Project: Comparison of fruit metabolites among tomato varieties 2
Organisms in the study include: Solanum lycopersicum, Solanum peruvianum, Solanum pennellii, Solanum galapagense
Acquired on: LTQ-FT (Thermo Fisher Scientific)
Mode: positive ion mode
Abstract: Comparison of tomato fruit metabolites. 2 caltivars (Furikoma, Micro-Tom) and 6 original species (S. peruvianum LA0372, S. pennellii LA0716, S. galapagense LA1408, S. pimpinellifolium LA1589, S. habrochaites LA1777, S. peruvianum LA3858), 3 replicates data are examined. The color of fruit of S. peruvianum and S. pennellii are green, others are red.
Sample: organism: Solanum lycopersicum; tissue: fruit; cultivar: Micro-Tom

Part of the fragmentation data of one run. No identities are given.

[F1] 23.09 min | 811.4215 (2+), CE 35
665.846 4
666.592 16
680.277 49
680.983 17
722.978 17
727.739 3
728.564 6
736.706 100
737.419 35
788.495 27
793.582 12
802.483 3
994.429 4
995.425 4
1065.365 4
1066.540 7
1067.485 3
1164.513 8
1165.548 20
1166.613 6
1221.599 4
1222.452 7
1223.411 4

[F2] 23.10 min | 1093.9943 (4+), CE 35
1032.163 7
1036.174 5
1044.515 5
1046.579 4
1049.300 6
1051.680 9
1053.206 10
1053.944 11
1056.115 30
1057.845 22
1060.540 43
1064.866 37
1344.263 6
1364.799 10
1370.197 11
1372.380 6
1375.845 23
1376.507 7
1381.324 26
1382.011 43
1386.680 5
1400.888 6
1407.789 6
1413.475 27
1414.252 10
1419.106 55
1419.761 100
1423.606 5

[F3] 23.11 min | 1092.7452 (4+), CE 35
980.667 4
1032.079 7
1036.680 4
1039.395 4
1046.629 7
1048.898 6
1055.478 7
1056.183 9
1057.565 14
1059.672 9
1060.297 34
1064.411 38
1337.685 6
1347.204 6
1363.945 12
1364.624 4
1369.546 8
1371.883 5
1375.337 20
1376.225 5
1380.736 7
1381.370 31
1385.062 8
1403.851 4
1407.211 8
1412.582 8
1413.407 14
1418.883 100

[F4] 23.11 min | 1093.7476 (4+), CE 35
1031.841 8
1036.497 18
1051.910 10
1053.499 18
1056.160 36
1057.800 27
1060.365 64
1064.917 58
1338.025 7
1343.791 8
1348.332 11
1358.518 9
1364.325 17
1365.301 7
1369.681 16
1370.535 11
1375.223 10
1376.045 24
1381.281 57
1381.920 46
1401.249 11
1407.213 9
1408.015 13
1410.542 7
1413.314 31
1414.016 29
1419.091 100
1419.696 90

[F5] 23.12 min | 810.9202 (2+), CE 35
308.348 5
456.279 4
666.030 21
680.041 73
680.870 8
722.441 9
723.052 7
727.669 7
736.369 100
736.993 54
788.084 23
788.967 3
793.240 10
793.866 6
994.326 5
1065.485 9
1066.385 4
1164.464 25
1165.491 13
1166.543 3
1221.521 8
1222.645 6

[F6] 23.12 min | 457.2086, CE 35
149.022 3
151.014 5
191.018 10
208.268 5
209.229 100
255.143 4
287.011 5
295.206 5
383.346 4
421.051 8
430.215 5
439.268 12
440.123 8
451.292 3

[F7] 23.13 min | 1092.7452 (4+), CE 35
1031.866 9
1040.108 6
1044.234 5
1048.482 15
1052.439 12
1053.102 6
1055.499 20
1057.225 16
1059.858 35
1064.217 36
1293.273 5
1323.107 5
1337.504 11
1343.143 7
1352.546 5
1363.902 10
1369.189 14
1369.867 7
1374.997 26
1379.429 7
1380.738 44
1400.190 13
1403.650 5
1407.023 5
1412.853 29
1418.499 100
1419.266 6
1428.649 5

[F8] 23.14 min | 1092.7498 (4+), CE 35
1022.740 8
1031.824 12
1035.768 11
1048.949 20
1051.524 12
1053.243 36
1055.951 37
1057.388 33
1059.760 9
1060.413 24
1064.534 46
1281.206 9
1290.813 12
1328.965 10
1347.459 15
1358.473 9
1364.581 13
1369.370 11
1370.167 9
1375.187 18
1375.797 24
1379.711 12
1381.329 50
1404.077 9
1407.352 17
1412.937 42
1418.626 100
1419.332 87

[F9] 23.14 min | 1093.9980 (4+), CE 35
1025.372 4
1032.259 7
1036.918 7
1047.002 5
1049.217 10
1053.448 8
1054.105 5
1056.000 11
1058.123 20
1060.411 26
1064.355 6
1065.005 26
1321.351 4
1344.342 4
1353.629 4
1362.798 4
1364.961 6
1370.446 9
1372.556 4
1375.805 13
1376.699 5
1381.854 49
1401.633 4
1407.758 9
1409.924 5
1413.491 12
1414.270 14
1419.498 100

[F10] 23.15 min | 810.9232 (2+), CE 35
666.018 15
680.036 53
680.926 4
722.635 13
727.833 6
736.576 100
737.383 10
787.833 10
788.560 12
793.153 9
794.040 3
994.407 3
1065.383 8
1066.591 4
1164.457 19
1165.477 13
1221.538 9
1222.590 4

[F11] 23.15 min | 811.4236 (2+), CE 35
666.249 17
666.973 5
680.286 60
681.112 17
722.781 11
723.593 7
727.752 5
728.409 9
736.791 100
737.478 44
788.544 25
793.685 13
794.573 5
802.140 4
994.616 3
995.570 6
1065.495 5
1066.483 8
1164.482 8
1165.497 25
1166.499 7
1222.542 9
1223.583 4

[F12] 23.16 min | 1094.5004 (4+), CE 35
1025.826 5
1027.761 8
1028.702 5
1032.524 12
1047.713 7
1049.732 10
1051.956 5
1053.900 21
1056.128 8
1056.780 13
1058.147 14
1058.767 6
1060.800 37
1065.333 48
1344.635 6
1359.291 13
1364.978 7
1370.653 9
1376.329 14
1377.068 14
1381.633 20
1382.398 46
1408.240 9
1410.336 9
1414.014 25
1414.951 6
1419.455 51
1420.129 100

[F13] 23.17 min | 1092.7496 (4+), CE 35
1012.103 6
1044.653 4
1051.055 8
1053.298 12
1055.825 20
1057.471 23
1059.229 5
1060.173 21
1064.432 30
1301.803 4
1329.002 4
1338.371 4
1342.197 5
1347.661 5
1358.043 8
1362.407 5
1363.825 5
1364.553 9
1366.355 6
1369.897 10
1375.430 14
1381.134 50
1384.668 4
1400.993 4
1407.109 5
1409.586 8
1413.185 25
1418.920 100

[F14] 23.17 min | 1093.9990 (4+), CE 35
1027.809 6
1032.205 12
1037.017 6
1049.262 12
1051.309 4
1051.939 5
1053.557 14
1055.963 9
1056.915 7
1057.878 15
1060.523 33
1064.802 33
1323.722 5
1338.573 5
1347.475 5
1359.343 8
1364.467 5
1370.624 8
1372.590 4
1375.542 10
1376.423 11
1380.484 5
1381.812 42
1408.040 8
1413.562 26
1414.364 6
1418.916 6
1419.547 100

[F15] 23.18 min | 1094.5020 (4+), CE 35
1032.457 4
1036.642 4
1047.656 4
1049.408 9
1052.102 9
1053.746 10
1056.375 15
1057.479 6
1058.289 13
1060.760 23
1065.207 28
1338.536 5
1348.319 4
1364.681 5
1365.292 5
1367.690 3
1370.051 4
1370.782 7
1376.189 15
1377.083 4
1381.364 4
1382.260 36
1386.797 4
1402.221 4
1414.060 22
1414.966 4
1419.236 7
1419.952 100

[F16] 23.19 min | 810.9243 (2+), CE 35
665.771 6
666.401 5
680.091 52
680.879 7
722.609 11
727.740 4
736.557 100
737.367 11
788.076 17
788.898 3
793.234 9
801.765 3
994.362 4
1065.508 9
1066.504 4
1164.507 16
1165.503 9
1221.501 7
1222.531 5

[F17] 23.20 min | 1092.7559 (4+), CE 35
1022.652 5
1024.320 8
1032.090 7
1036.345 7
1042.695 6
1048.646 6
1053.331 7
1055.657 30
1056.946 9
1057.821 16
1060.163 39
1064.655 19
1068.984 5
1303.780 5
1328.919 8
1338.141 11
1363.232 6
1369.916 10
1375.426 12
1381.352 35
1400.812 7
1403.904 9
1412.758 15
1413.407 17
1418.731 100
1419.420 22
1421.003 5
1935.544 5

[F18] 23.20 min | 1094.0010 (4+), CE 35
1014.517 8
1027.896 13
1029.800 13
1052.317 10
1053.786 22
1056.184 19
1057.197 7
1058.115 18
1060.416 35
1064.893 38
1066.178 7
1077.546 7
1078.277 11
1291.422 11
1343.862 15
1365.345 9
1367.164 8
1370.053 9
1375.939 26
1381.740 50
1385.408 8
1404.192 11
1407.785 11
1410.252 8
1413.661 39
1419.364 100
1420.102 93
1423.810 7

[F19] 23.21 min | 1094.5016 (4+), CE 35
1032.402 8
1047.365 5
1049.594 6
1051.707 7
1053.739 19
1056.434 25
1058.016 23
1060.732 35
1061.510 11
1065.147 31
1338.746 5
1343.778 5
1348.003 6
1359.896 7
1364.255 6
1365.235 7
1365.864 5
1370.307 9
1371.108 9
1373.124 5
1376.302 18
1381.415 7
1382.288 75
1408.144 16
1413.995 27
1414.757 6
1419.535 75
1420.144 100

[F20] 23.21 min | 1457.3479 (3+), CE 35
1249.048 7
1310.033 7
1337.367 7
1341.674 6
1343.399 11
1357.775 8
1359.991 6
1366.314 10
1368.885 7
1374.632 6
1375.285 14
1380.753 17
1381.459 9
1385.010 9
1398.325 10
1401.043 10
1403.529 15
1406.577 13
1407.262 17
1408.924 6
1409.663 19
1412.387 26
1413.085 37
1413.691 9
1418.480 100
1419.154 37
1424.713 7
1906.978 14

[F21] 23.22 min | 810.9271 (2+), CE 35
308.236 5
538.310 3
666.063 24
671.578 6
679.776 47
680.480 52
722.306 17
723.077 17
727.683 11
728.733 3
736.311 100
736.974 96
780.238 4
787.845 19
788.548 17
793.407 13
994.433 6
995.465 4
1065.458 11
1066.470 8
1164.520 27
1165.513 15
1221.519 16
1222.572 6

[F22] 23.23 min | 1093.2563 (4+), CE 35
1036.397 5
1044.771 5
1048.470 15
1051.263 7
1053.132 14
1055.709 19
1057.629 10
1060.164 40
1064.418 34
1065.201 5
1073.198 7
1302.042 5
1337.650 7
1341.923 8
1346.654 8
1364.349 16
1369.714 12
1375.460 11
1376.077 10
1381.253 51
1381.931 5
1384.804 5
1407.220 5
1407.957 5
1409.552 12
1412.897 14
1413.656 15
1418.965 100

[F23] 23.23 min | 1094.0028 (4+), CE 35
1019.462 5
1020.583 5
1032.043 5
1036.429 9
1048.657 6
1051.581 6
1052.521 5
1053.975 6
1056.063 20
1057.886 13
1060.449 45
1064.943 50
1332.531 5
1344.060 9
1365.113 6
1370.190 10
1375.509 12
1376.513 14
1381.442 41
1382.137 20
1386.242 5
1401.053 5
1407.101 6
1410.018 5
1413.553 27
1418.792 7
1419.415 100
1420.044 24

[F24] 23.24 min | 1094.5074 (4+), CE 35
1028.131 6
1032.641 6
1036.183 5
1046.175 6
1049.656 7
1052.124 9
1053.751 9
1056.026 5
1058.380 16
1060.685 29
1061.297 22
1065.110 30
1320.576 5
1356.124 5
1359.743 10
1370.592 8
1371.613 8
1375.750 7
1376.501 21
1377.326 12
1381.622 17
1382.295 31
1386.420 13
1402.052 6
1410.683 8
1414.151 30
1419.558 46
1420.215 100

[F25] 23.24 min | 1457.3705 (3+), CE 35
1331.437 12
1336.611 8
1347.100 5
1354.286 5
1359.083 5
1368.885 11
1371.276 7
1374.583 8
1375.820 5
1377.536 5
1381.090 11
1388.940 6
1389.753 5
1398.204 16
1399.345 5
1401.111 15
1401.803 6
1403.712 16
1406.633 21
1407.357 23
1409.149 22
1409.808 7
1412.353 8
1413.032 56
1418.661 100
1419.389 7
1424.820 7
1431.440 6

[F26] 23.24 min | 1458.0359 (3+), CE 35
1320.173 7
1331.230 6
1341.496 9
1343.845 11
1345.608 7
1357.345 6
1358.416 6
1360.323 11
1363.045 9
1369.361 12
1371.757 14
1374.683 8
1376.041 6
1381.375 30
1398.063 24
1398.793 12
1401.859 16
1404.020 15
1404.802 15
1407.382 33
1408.126 6
1409.780 18
1413.180 63
1413.931 17
1418.986 100
1419.600 39
1701.122 6
1936.315 6

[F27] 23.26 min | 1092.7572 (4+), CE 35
1023.182 5
1027.804 8
1036.315 6
1047.270 4
1048.723 13
1051.583 4
1052.817 11
1055.796 9
1056.417 4
1057.425 17
1060.068 32
1064.390 41
1328.568 4
1337.734 5
1341.641 6
1347.503 6
1364.641 5
1366.258 5
1369.794 6
1371.927 6
1375.284 14
1376.139 5
1381.157 41
1401.940 5
1413.008 9
1413.671 6
1418.871 100
1419.882 10

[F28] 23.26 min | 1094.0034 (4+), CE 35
1025.737 4
1027.911 4
1032.110 5
1036.034 4
1049.232 8
1051.704 6
1053.454 19
1056.200 9
1057.895 14
1060.439 30
1064.729 17
1065.377 11
1348.325 4
1359.189 4
1364.857 5
1369.994 7
1375.630 11
1376.549 8
1381.544 29
1382.175 22
1385.578 8
1401.876 4
1407.505 6
1408.329 4
1410.363 6
1413.726 30
1418.914 5
1419.677 100

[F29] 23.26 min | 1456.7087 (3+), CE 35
1223.931 5
1270.480 5
1301.723 5
1331.960 7
1334.593 6
1337.318 12
1349.579 4
1356.149 6
1360.458 7
1362.275 5
1369.666 11
1371.746 12
1375.130 31
1375.976 4
1380.905 19
1381.702 5
1392.074 7
1394.002 5
1397.724 11
1403.590 13
1404.363 5
1406.343 14
1407.215 19
1409.430 6
1412.462 30
1413.112 59
1418.095 25
1418.886 100

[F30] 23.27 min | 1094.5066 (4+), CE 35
1032.279 9
1037.044 5
1047.195 4
1049.042 6
1051.924 6
1052.551 5
1053.845 12
1056.546 14
1058.123 8
1060.682 16
1065.199 38
1332.653 4
1342.299 4
1343.866 5
1344.838 4
1348.263 9
1365.402 5
1369.884 4
1370.738 8
1376.284 16
1380.796 4
1382.045 32
1382.857 5
1401.527 5
1404.684 4
1408.313 5
1414.028 21
1419.916 100

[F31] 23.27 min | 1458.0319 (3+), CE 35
1284.555 11
1292.206 10
1330.738 10
1342.661 9
1343.629 12
1347.707 17
1361.474 10
1362.517 11
1363.705 13
1369.622 31
1375.012 9
1375.686 19
1381.245 22
1381.934 9
1384.707 9
1397.828 18
1399.076 9
1401.055 19
1404.102 29
1404.753 16
1407.241 53
1408.161 26
1409.909 41
1412.934 89
1413.638 14
1418.843 100
1419.492 54
1674.303 11

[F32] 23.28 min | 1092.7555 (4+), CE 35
1027.426 8
1029.472 6
1030.508 6
1032.058 6
1036.195 13
1045.972 7
1048.862 10
1053.447 17
1055.686 27
1057.290 11
1060.089 41
1064.457 26
1331.824 6
1347.542 10
1359.194 6
1364.334 7
1366.262 6
1369.647 9
1372.274 6
1375.306 19
1376.039 6
1379.396 6
1381.298 59
1403.689 5
1409.543 7
1413.067 22
1413.703 10
1418.973 100

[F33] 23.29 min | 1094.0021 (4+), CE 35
1027.888 13
1030.757 10
1047.707 12
1049.114 17
1052.291 9
1053.524 14
1056.453 24
1058.022 19
1060.279 34
1061.019 19
1064.894 34
1327.371 8
1329.703 10
1339.210 8
1347.852 12
1364.347 10
1370.097 15
1376.229 26
1381.514 53
1382.369 32
1395.657 9
1401.011 9
1404.435 10
1407.761 12
1410.280 11
1413.559 40
1419.200 92
1419.875 100

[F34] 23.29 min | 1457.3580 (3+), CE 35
1290.669 4
1294.483 5
1316.403 4
1338.252 6
1353.950 4
1360.317 5
1363.374 10
1369.218 8
1370.069 8
1375.099 14
1379.087 7
1380.874 26
1394.799 5
1397.491 10
1398.268 4
1401.544 4
1403.142 7
1403.821 11
1407.084 33
1409.480 11
1412.565 45
1413.231 29
1418.049 22
1418.738 100
1424.352 9
1427.898 6
1432.687 5
1936.031 6

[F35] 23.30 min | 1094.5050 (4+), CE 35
1021.265 4
1032.325 5
1036.809 4
1038.023 3
1049.679 4
1051.503 4
1052.216 5
1053.685 11
1056.161 16
1056.968 12
1057.937 6
1060.561 13
1061.296 10
1065.100 18
1310.537 3
1344.455 4
1357.469 3
1367.004 5
1370.473 6
1376.170 13
1376.890 7
1381.949 35
1382.892 6
1401.203 4
1403.122 3
1413.945 23
1419.747 100
1420.846 8

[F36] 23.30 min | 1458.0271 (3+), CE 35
1262.648 4
1298.142 4
1341.366 5
1343.857 9
1352.865 6
1354.588 3
1360.311 3
1366.579 8
1369.965 3
1372.830 3
1375.533 17
1376.252 5
1381.375 12
1382.058 4
1387.419 5
1397.476 4
1398.644 13
1402.024 9
1403.884 11
1404.931 5
1406.960 11
1407.831 11
1409.651 12
1410.366 4
1413.267 51
1419.074 100
1420.069 4
1434.405 4

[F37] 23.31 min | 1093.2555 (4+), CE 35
986.992 4
1026.947 4
1027.604 6
1031.819 5
1032.443 5
1044.355 5
1048.619 5
1051.354 5
1053.158 10
1055.870 13
1057.259 11
1060.195 18
1064.490 21
1326.186 5
1335.014 4
1347.026 5
1364.014 8
1364.806 4
1365.885 5
1369.656 9
1370.270 5
1375.034 13
1381.202 40
1407.315 9
1412.960 20
1413.750 7
1418.786 100
1419.836 5

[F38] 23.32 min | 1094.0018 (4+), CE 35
1006.961 5
1019.734 6
1027.902 5
1029.547 6
1049.171 9
1049.797 4
1053.488 14
1056.022 32
1057.626 16
1058.320 9
1060.417 26
1061.106 7
1064.936 50
1065.627 4
1338.234 4
1338.950 7
1342.001 5
1344.391 4
1364.577 5
1369.768 10
1375.738 16
1376.514 8
1381.653 50
1408.026 8
1413.519 16
1414.455 5
1418.900 13
1419.567 100

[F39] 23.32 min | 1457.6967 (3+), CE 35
1303.932 6
1320.721 7
1331.196 7
1332.309 9
1346.767 7
1359.855 8
1360.852 6
1369.293 17
1370.167 8
1371.834 9
1375.332 22
1381.000 23
1386.596 6
1391.828 6
1392.697 6
1394.860 6
1397.679 9
1398.616 12
1400.748 10
1401.417 9
1403.435 7
1404.115 13
1406.975 28
1409.836 19
1412.761 41
1413.420 36
1418.897 100
1419.612 6

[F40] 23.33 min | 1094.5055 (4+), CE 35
1032.150 4
1037.020 5
1049.622 5
1051.857 6
1053.778 7
1056.226 11
1057.037 4
1058.345 12
1060.678 13
1061.366 16
1065.179 24
1347.903 6
1348.877 4
1359.178 4
1365.427 9
1370.315 8
1371.241 5
1375.838 4
1376.491 11
1377.251 5
1382.139 44
1407.966 5
1408.745 5
1410.775 5
1413.814 17
1414.430 14
1419.350 11
1420.016 100

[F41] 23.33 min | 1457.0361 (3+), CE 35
1309.434 4
1329.464 8
1331.080 6
1335.215 5
1346.590 5
1351.121 4
1361.921 4
1363.215 6
1368.896 8
1374.915 7
1380.658 16
1381.742 5
1385.887 4
1389.189 7
1390.231 5
1391.800 4
1394.211 6
1397.780 12
1400.970 7
1403.375 6
1406.504 11
1407.239 15
1409.314 13
1412.159 15
1412.852 55
1418.558 100
1435.863 7
1934.980 5

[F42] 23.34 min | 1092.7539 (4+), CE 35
1009.184 13
1043.285 11
1049.254 12
1053.424 16
1055.862 22
1060.059 30
1060.883 10
1064.294 43
1064.990 12
1241.375 13
1305.291 12
1323.678 13
1333.442 10
1334.100 14
1358.197 12
1359.077 10
1366.752 15
1370.117 31
1375.047 19
1375.679 11
1381.324 78
1400.257 10
1401.063 11
1407.254 22
1412.713 22
1413.599 21
1418.665 100
1419.424 40

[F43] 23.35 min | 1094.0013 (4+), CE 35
1028.022 8
1032.402 9
1036.726 4
1049.293 8
1051.827 5
1053.620 19
1056.112 19
1057.582 10
1058.274 8
1060.535 39
1064.857 19
1332.881 5
1338.490 5
1342.014 5
1353.471 5
1364.637 8
1370.491 8
1375.967 19
1376.801 5
1380.557 4
1381.631 31
1382.366 11
1407.718 5
1410.057 6
1413.646 19
1414.433 8
1419.392 100
1420.141 32

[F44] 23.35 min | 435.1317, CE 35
273.061 100
417.087 12

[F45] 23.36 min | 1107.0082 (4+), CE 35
1037.297 5
1041.670 4
1046.186 11
1065.422 7
1067.415 8
1069.867 22
1071.109 7
1071.821 4
1074.201 47
1078.783 30
1079.444 3
1239.147 3
1341.815 3
1347.771 4
1357.092 4
1377.462 3
1382.682 3
1383.908 4
1385.115 4
1388.589 8
1390.925 4
1394.347 8
1395.054 5
1400.182 36
1419.658 5
1428.777 5
1432.047 21
1437.909 100

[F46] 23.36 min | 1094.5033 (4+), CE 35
1025.653 8
1032.558 9
1036.729 7
1049.349 7
1051.966 7
1053.863 16
1056.490 18
1057.675 7
1058.325 14
1060.756 38
1061.499 8
1064.967 23
1065.571 13
1344.281 11
1347.852 8
1359.887 7
1364.946 6
1372.881 7
1376.449 17
1381.803 29
1382.434 27
1386.785 6
1408.285 7
1410.622 7
1413.622 13
1414.345 23
1419.710 100
1420.350 43

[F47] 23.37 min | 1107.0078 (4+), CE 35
1017.896 4
1032.002 5
1041.790 8
1046.006 10
1050.379 5
1060.657 5
1063.102 9
1065.042 4
1065.881 4
1067.308 12
1070.034 13
1071.632 5
1074.341 27
1078.591 30
1309.377 4
1335.622 3
1348.280 4
1356.901 5
1379.471 4
1381.159 9
1385.936 6
1388.507 8
1394.237 13
1400.274 42
1426.196 9
1428.761 3
1432.093 20
1437.772 100

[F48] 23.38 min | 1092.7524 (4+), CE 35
996.910 4
1016.284 4
1022.981 5
1031.777 16
1035.816 7
1048.407 9
1049.082 4
1051.495 4
1053.075 11
1055.683 17
1057.521 8
1059.959 22
1064.478 26
1302.083 6
1348.028 5
1360.612 6
1364.650 8
1369.728 10
1375.135 16
1375.794 10
1380.750 7
1381.400 46
1400.855 5
1407.368 6
1409.668 5
1412.817 15
1413.704 6
1418.906 100

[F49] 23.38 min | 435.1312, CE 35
273.052 100
417.190 5

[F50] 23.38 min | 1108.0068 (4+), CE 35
1041.797 5
1046.256 8
1061.780 3
1063.187 6
1065.408 4
1066.216 5
1067.791 7
1070.229 14
1072.089 6
1074.677 31
1079.034 17
1357.138 3
1375.871 3
1378.036 3
1381.188 4
1383.913 4
1388.740 4
1389.744 3
1394.871 17
1400.030 10
1400.669 18
1401.345 4
1420.139 6
1426.801 5
1432.087 7
1432.735 16
1437.870 13
1438.474 100

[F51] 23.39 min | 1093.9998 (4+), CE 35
1028.135 7
1032.550 11
1036.295 5
1050.027 6
1051.946 11
1053.675 16
1056.187 33
1058.035 24
1060.584 44
1064.904 39
1338.733 15
1348.183 10
1364.217 6
1365.031 11
1369.885 9
1370.720 11
1376.000 33
1381.198 12
1382.021 48
1386.347 5
1398.428 5
1401.695 5
1407.833 14
1410.294 6
1413.322 13
1414.012 24
1419.313 100
1419.979 69
